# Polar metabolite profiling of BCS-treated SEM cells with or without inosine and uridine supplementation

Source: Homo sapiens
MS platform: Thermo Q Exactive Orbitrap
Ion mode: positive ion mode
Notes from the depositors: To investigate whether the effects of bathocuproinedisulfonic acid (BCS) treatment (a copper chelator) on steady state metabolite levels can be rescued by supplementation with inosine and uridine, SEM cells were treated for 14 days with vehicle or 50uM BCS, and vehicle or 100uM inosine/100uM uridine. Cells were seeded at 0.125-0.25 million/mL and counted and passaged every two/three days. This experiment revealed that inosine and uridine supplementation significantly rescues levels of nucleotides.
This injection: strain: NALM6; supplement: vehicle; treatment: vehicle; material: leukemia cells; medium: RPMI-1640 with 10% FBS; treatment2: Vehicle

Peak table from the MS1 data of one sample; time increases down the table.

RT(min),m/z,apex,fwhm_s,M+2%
2.34,789.546,3.0e5,10,-
2.36,330.336,4.0e5,38,-
2.36,339.289,3.1e5,10,-
2.38,202.144,4.2e5,26,-
2.38,155.107,3.2e5,7,-
2.38,204.123,2.9e5,9,-
2.40,705.950,3.8e5,10,-
2.40,761.512,3.1e5,12,-
2.40,764.995,3.0e5,13,-
2.40,678.505,2.6e5,15,-
2.42,358.367,6.9e5,60,-
2.42,135.102,6.6e5,9,-
2.42,156.138,4.7e5,22,-
2.42,180.102,3.7e5,29,-
2.42,683.435,3.6e5,13,-
2.42,794.565,3.5e5,40,-
2.44,556.369,3.8e5,7,-
2.44,838.555,3.6e5,14,-
2.44,186.112,3.4e5,17,-
2.44,771.487,3.2e5,12,-
2.44,760.655,2.9e5,14,-
2.46,698.458,5.8e5,20,-
2.46,194.081,5.7e5,13,-
2.46,314.180,5.0e5,18,-
2.46,169.086,4.0e5,30,-
2.46,192.059,3.7e5,10,-
2.46,896.071,3.1e5,8,-
2.48,196.097,6.0e5,13,-
2.48,457.303,4.9e5,29,-
2.48,866.036,4.6e5,6,-
2.48,638.571,4.0e5,44,-
2.48,689.557,3.6e5,18,-
2.48,426.306,3.2e5,6,-
2.48,760.510,3.2e5,20,-
2.48,754.569,3.1e5,52,-
2.48,603.534,2.7e5,6,-
2.50,609.400,5.0e5,13,-
2.50,871.997,4.7e5,13,-
2.50,658.472,2.8e5,7,-
2.50,647.909,2.5e5,7,-
